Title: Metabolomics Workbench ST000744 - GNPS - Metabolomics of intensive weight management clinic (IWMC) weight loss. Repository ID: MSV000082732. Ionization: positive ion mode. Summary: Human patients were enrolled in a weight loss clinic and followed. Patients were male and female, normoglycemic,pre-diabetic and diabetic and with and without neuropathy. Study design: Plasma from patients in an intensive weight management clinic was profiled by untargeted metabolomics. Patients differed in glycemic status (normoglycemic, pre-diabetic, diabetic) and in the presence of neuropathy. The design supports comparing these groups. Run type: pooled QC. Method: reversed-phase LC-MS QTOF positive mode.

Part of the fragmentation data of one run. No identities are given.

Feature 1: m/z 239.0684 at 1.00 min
59.051 43
59.069 8
67.058 5
77.041 6
98.978 17
105.033 68
111.079 11
119.086 33
127.046 7
133.100 23
157.012 17
157.102 4
163.078 100
183.109 9
221.152 5
221.179 15
221.194 15
221.203 5

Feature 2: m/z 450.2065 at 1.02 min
59.063 1
88.114 1
119.087 32
135.081 4
147.080 1
299.111 3
377.090 3
394.086 2
397.319 12
409.184 1
415.309 2
415.328 1
415.354 2
432.354 6
432.906 5
433.175 100
433.320 6
450.201 17

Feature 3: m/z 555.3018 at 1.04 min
59.064 12
425.118 11
426.127 10
468.287 11
468.310 35
482.180 33
495.155 9
495.198 15
496.184 9
502.391 10
502.402 14
519.387 18
520.411 100
527.025 10
537.390 10
537.425 14
538.260 10
538.418 92

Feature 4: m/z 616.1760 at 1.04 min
133.087 1
177.111 1
254.249 1
317.171 1
337.209 1
459.276 2
556.268 1
557.160 10
599.439 4
616.176 100

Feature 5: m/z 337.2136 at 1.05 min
59.063 39
119.084 2
129.070 1
133.063 7
144.093 1
145.102 1
157.108 1
159.114 4
187.109 4
214.949 1
216.953 1
279.083 1
279.097 2
319.268 2
337.211 100

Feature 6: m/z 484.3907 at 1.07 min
88.113 16
89.059 4
133.085 7
177.115 4
273.251 3
279.232 3
327.201 14
329.242 2
333.277 2
371.326 3
389.339 7
395.328 5
403.358 40
413.342 30
421.365 7
431.350 64
449.361 50
467.370 100

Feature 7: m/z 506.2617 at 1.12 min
86.095 2
104.106 5
184.072 7
375.258 2
383.968 2
425.360 3
447.192 19
450.227 5
453.205 2
453.315 3
471.349 5
471.412 4
488.325 7
489.231 2
489.341 3
489.361 6
504.690 2
506.263 100

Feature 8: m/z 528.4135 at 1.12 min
89.061 2
133.087 3
141.165 2
177.113 3
221.142 2
279.237 2
349.300 2
351.251 3
371.233 9
387.251 3
387.279 2
405.381 2
429.392 2
439.367 3
475.377 10
493.381 15
511.392 32
528.413 100

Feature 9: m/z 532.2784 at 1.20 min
104.107 3
473.205 16
515.363 2
532.279 100

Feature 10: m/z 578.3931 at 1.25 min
104.107 2
184.072 13
502.329 6
520.340 100
578.393 15

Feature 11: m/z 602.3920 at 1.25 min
104.107 2
184.072 11
526.328 6
544.338 100
602.391 18

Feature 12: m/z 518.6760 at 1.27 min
104.108 21
119.088 13
184.072 100
415.220 35
427.206 13
438.378 23
456.185 12
459.243 68
465.400 13
469.273 12
482.362 12
483.377 27
500.314 29
500.376 12
501.263 20
501.389 22
502.321 9
516.313 25

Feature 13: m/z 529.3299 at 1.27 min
59.062 7
279.228 2
388.301 2
428.253 2
457.231 3
458.363 4
469.167 3
470.187 2
470.216 4
476.379 6
476.402 2
494.314 6
494.399 11
511.301 4
512.397 11
512.418 3
516.300 4
529.326 100

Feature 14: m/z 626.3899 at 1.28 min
104.107 2
184.071 6
544.327 1
550.328 4
566.316 1
568.341 100
591.459 2
609.463 2
626.395 17

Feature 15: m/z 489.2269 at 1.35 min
59.063 21
119.084 4
120.090 4
136.083 2
249.117 1
303.235 1
338.197 1
392.355 2
415.207 7
416.215 10
418.372 1
431.190 4
436.393 4
471.348 2
472.284 21
472.353 5
472.390 3
489.225 100

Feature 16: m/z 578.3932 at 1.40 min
104.107 2
184.073 10
451.162 1
502.327 7
518.322 2
520.340 100
578.393 16

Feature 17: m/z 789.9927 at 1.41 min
184.075 3
459.220 5
459.249 12
483.250 21
496.343 5
518.322 52
519.330 8
520.344 26
521.329 6
526.326 3
542.315 100
543.313 5
543.328 3
544.336 12
558.291 10
566.324 7
729.373 4
729.400 5

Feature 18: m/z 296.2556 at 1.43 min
121.029 3
149.024 100
205.086 20
279.159 23
296.258 4

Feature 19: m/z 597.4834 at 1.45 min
59.062 10
104.112 4
184.071 8
317.123 5
318.103 5
319.114 6
319.151 2
334.184 3
359.079 2
496.337 35
524.107 13
534.300 5
535.283 6
537.370 2
561.503 2
580.174 27
580.344 4
597.484 100

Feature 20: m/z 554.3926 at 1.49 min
104.107 2
184.073 21
478.328 7
496.340 100
554.393 15

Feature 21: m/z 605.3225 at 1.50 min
59.062 4
104.105 2
184.072 9
442.324 2
529.349 7
545.322 6
545.390 2
546.336 2
546.355 8
547.361 100
605.324 84

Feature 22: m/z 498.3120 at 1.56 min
86.096 4
104.107 23
105.110 10
106.112 3
125.000 6
184.073 100
185.076 53
186.078 39
259.112 2
314.280 3
315.280 6
421.264 3
478.328 3
480.336 71
496.762 5

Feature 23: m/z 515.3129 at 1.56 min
86.098 1
104.107 9
162.947 2
240.097 2
313.275 3
359.183 1
419.185 2
419.257 1
431.187 4
475.207 1
476.771 1
478.264 3
478.331 12
479.325 1
485.774 6
486.282 1
513.676 2
515.315 100

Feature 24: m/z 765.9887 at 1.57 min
104.106 2
459.251 24
460.247 2
496.331 1
518.322 100
519.326 8
534.287 1
763.530 1
765.988 32

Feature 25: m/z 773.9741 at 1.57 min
104.109 5
184.076 2
459.248 13
475.220 14
475.259 2
496.336 4
496.358 3
518.317 38
518.367 2
519.309 3
534.292 100
535.296 10
611.159 10
671.166 1
671.189 2
714.267 5
714.293 1
773.973 30

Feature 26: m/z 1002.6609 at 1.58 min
104.108 1
184.072 1
459.250 1
478.329 1
496.341 6
497.338 1
510.359 1
518.321 4
534.297 3
754.996 1
991.671 24
992.681 4
999.450 1
1002.660 100

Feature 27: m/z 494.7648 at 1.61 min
104.104 33
136.934 9
184.072 100
311.262 46
313.280 23
347.269 14
360.305 10
413.338 16
416.360 21
431.186 21
436.173 49
440.359 43
441.328 49
441.363 11
476.386 73
477.350 34
477.394 62
478.335 83

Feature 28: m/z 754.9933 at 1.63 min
104.107 4
184.073 6
459.249 16
460.255 1
478.333 6
496.340 73
497.345 5
518.321 100
519.325 5
754.992 49

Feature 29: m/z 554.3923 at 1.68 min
104.107 3
184.073 12
478.330 8
496.340 100
554.394 15

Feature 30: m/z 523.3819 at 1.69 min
86.097 3
104.107 17
105.110 5
124.999 6
166.062 2
184.073 100
185.076 30
258.110 2
340.292 5
446.274 3
505.348 50
521.695 4

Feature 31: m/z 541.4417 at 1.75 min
104.108 45
162.944 21
184.072 13
219.176 16
339.290 19
457.201 46
501.218 17
504.274 16
504.344 100
505.344 11
505.422 51
506.408 15
506.435 31
511.796 36
523.355 25
523.434 84
524.433 15
541.448 73

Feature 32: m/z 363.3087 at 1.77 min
89.058 27
89.065 16
133.085 22
149.026 15
177.111 13
195.121 100
242.947 5
251.044 20
251.055 11
281.176 44
281.199 3
284.018 3
303.204 3
303.222 12
310.245 12
322.208 25
346.022 10
346.175 6

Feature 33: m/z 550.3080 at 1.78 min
59.062 5
119.086 31
133.066 6
175.055 5
184.073 53
235.149 6
237.164 20
277.182 7
279.118 6
309.136 18
413.195 11
435.165 7
438.206 5
491.243 14
515.346 4
522.360 5
533.291 100
533.442 6

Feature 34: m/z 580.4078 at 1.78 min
104.107 2
184.073 10
504.344 7
522.356 100
580.411 15

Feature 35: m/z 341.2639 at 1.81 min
165.062 1
166.079 1
175.009 1
229.042 1
281.178 4
281.245 1
299.181 1
323.290 2
324.203 1
341.266 100

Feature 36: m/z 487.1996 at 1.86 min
219.053 8
219.071 2
263.222 1
319.199 2
353.126 9
416.368 3
428.279 3
428.305 1
434.367 3
434.384 1
443.312 1
452.359 1
452.377 1
469.396 2
470.247 1
470.372 1
470.395 4
487.202 100

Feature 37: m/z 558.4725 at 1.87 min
127.113 5
189.164 7
207.173 11
225.186 13
245.224 11
261.205 8
263.235 19
281.247 100
299.258 28
317.268 63
413.200 4
469.406 5
487.409 5
505.424 29
523.437 57
541.318 5
541.446 48
558.466 74

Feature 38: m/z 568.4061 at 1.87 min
104.107 2
184.073 13
492.345 6
510.357 100
568.406 20

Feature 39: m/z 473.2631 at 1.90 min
59.063 11
119.087 1
327.279 1
438.362 1
455.341 1
455.369 1
473.260 100

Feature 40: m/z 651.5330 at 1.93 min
59.062 8
104.109 1
163.113 1
184.073 1
185.079 1
219.168 1
377.082 1
591.295 1
595.254 6
615.175 1
616.470 1
634.369 1
634.418 1
651.529 100

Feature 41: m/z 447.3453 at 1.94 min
95.083 4
105.075 2
171.108 3
175.011 7
231.077 8
235.139 2
261.153 3
303.227 4
327.189 2
343.028 8
387.310 9
391.170 2
391.188 2
401.336 3
411.318 9
429.327 6
429.349 8
447.348 100

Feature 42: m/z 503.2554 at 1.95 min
104.109 8
171.115 5
257.057 5
313.120 29
443.251 12
444.255 90
447.192 44
459.235 5
467.386 6
503.258 100

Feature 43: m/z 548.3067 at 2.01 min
59.063 1
104.107 4
119.086 32
133.064 8
135.079 1
184.073 7
235.148 2
237.164 1
243.101 1
263.128 12
307.118 4
397.201 13
411.180 7
489.237 13
530.361 4
531.274 98
548.310 100

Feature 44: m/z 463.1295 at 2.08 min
149.044 13
190.999 4
207.030 43
223.063 58
265.030 14
266.999 13
281.049 100
297.083 45
299.059 3
341.014 6
355.070 34
371.101 28
371.119 7
445.114 12
445.130 9
445.347 3
445.383 6
463.130 21

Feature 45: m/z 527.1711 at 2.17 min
133.086 1
184.074 9
185.073 6
186.077 6
187.082 2
224.054 1
327.210 2
328.201 4
398.067 2
454.125 5
471.117 8
509.181 2
509.407 1
510.188 42
510.396 1
510.423 3
525.499 1
527.171 100

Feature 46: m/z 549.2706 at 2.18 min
119.086 28
120.089 12
133.064 6
134.068 3
236.152 2
263.128 8
264.131 7
307.117 3
308.123 3
377.091 5
397.201 5
398.205 11
411.180 3
412.182 6
433.152 2
489.218 7
531.276 4
532.278 100

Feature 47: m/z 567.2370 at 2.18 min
59.062 10
184.069 2
191.190 2
301.132 3
301.208 4
371.317 2
405.372 3
420.316 2
496.433 4
507.333 5
509.386 22
531.433 2
532.432 7
532.462 13
549.390 9
549.444 5
550.459 12
567.240 100

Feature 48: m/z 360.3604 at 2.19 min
58.067 2
91.054 5
95.082 1
105.033 3
163.074 17
268.297 15
283.195 1
301.142 5
302.142 4
319.196 3
319.226 1
325.275 1
325.309 1
343.104 2
343.156 7
343.198 1
343.275 1
360.363 100

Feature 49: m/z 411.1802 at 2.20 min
59.061 11
133.063 33
151.083 3
151.110 4
277.107 4
295.198 9
306.145 6
308.153 17
310.169 100
323.263 6
328.182 11
351.190 7
351.202 4
351.223 27
351.241 8
370.194 8
370.229 8
411.186 29

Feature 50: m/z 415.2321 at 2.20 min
119.086 7
281.142 1
295.195 100
296.197 1
313.204 5
355.152 2
355.216 24
355.256 5

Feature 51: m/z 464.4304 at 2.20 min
88.113 18
171.135 42
205.169 6
223.068 8
223.168 14
282.052 7
292.298 100
310.311 60
341.010 6
355.273 4
383.330 7
393.306 5
401.337 14
411.324 12
429.338 18
446.302 51
447.344 29
464.426 21

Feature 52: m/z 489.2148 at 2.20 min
117.008 1
147.020 10
175.016 4
235.105 1
237.146 1
241.060 2
254.979 1
321.030 35
377.091 100
403.143 2
433.157 46
445.333 1
471.421 1
487.681 2
489.219 91

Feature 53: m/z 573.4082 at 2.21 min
217.054 12
261.037 18
289.149 5
295.186 7
317.190 22
341.310 6
401.336 9
449.328 5
453.181 100
459.352 6
471.194 22
513.328 38
519.427 12
532.172 30
537.430 7
555.439 32
555.474 6
556.299 10

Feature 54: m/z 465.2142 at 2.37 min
119.085 6
197.080 7
220.126 42
223.145 21
225.069 14
234.140 5
235.150 100
237.167 18
293.307 14
299.111 7
311.312 7
313.137 16
331.145 73
331.174 8
429.355 8
430.339 15
447.351 5
465.218 64

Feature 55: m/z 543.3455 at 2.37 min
104.107 6
162.944 1
240.100 1
316.953 1
329.206 2
341.303 4
447.216 2
459.220 4
503.251 1
504.804 1
506.293 3
506.364 12
507.369 2
513.810 5
514.317 2
526.446 2
541.629 1
543.345 100

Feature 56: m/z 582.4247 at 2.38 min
104.108 2
184.073 11
506.362 8
524.372 100
582.426 14

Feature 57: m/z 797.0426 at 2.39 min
104.106 3
184.075 5
341.312 2
487.277 14
488.289 1
506.359 5
506.382 2
524.367 85
525.376 7
544.605 1
546.351 100
547.332 1
547.366 5
627.453 2
797.038 49

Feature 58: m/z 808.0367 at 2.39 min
104.105 2
487.282 21
488.282 2
525.368 1
543.341 1
544.624 1
546.353 100
547.357 11
808.031 29

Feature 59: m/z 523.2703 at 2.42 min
59.063 10
104.107 4
184.073 18
185.075 3
235.148 2
327.206 3
341.305 2
403.213 22
459.411 2
463.230 6
469.408 7
477.245 2
487.414 8
501.805 3
505.355 5
505.425 36
506.361 22
523.273 100

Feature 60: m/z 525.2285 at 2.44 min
60.083 1
86.098 5
87.100 1
104.108 28
105.111 9
125.000 7
166.062 3
184.073 100
185.076 40
258.110 4
259.114 2
341.306 3
342.309 10
448.290 5
506.362 2
507.365 93
523.703 8
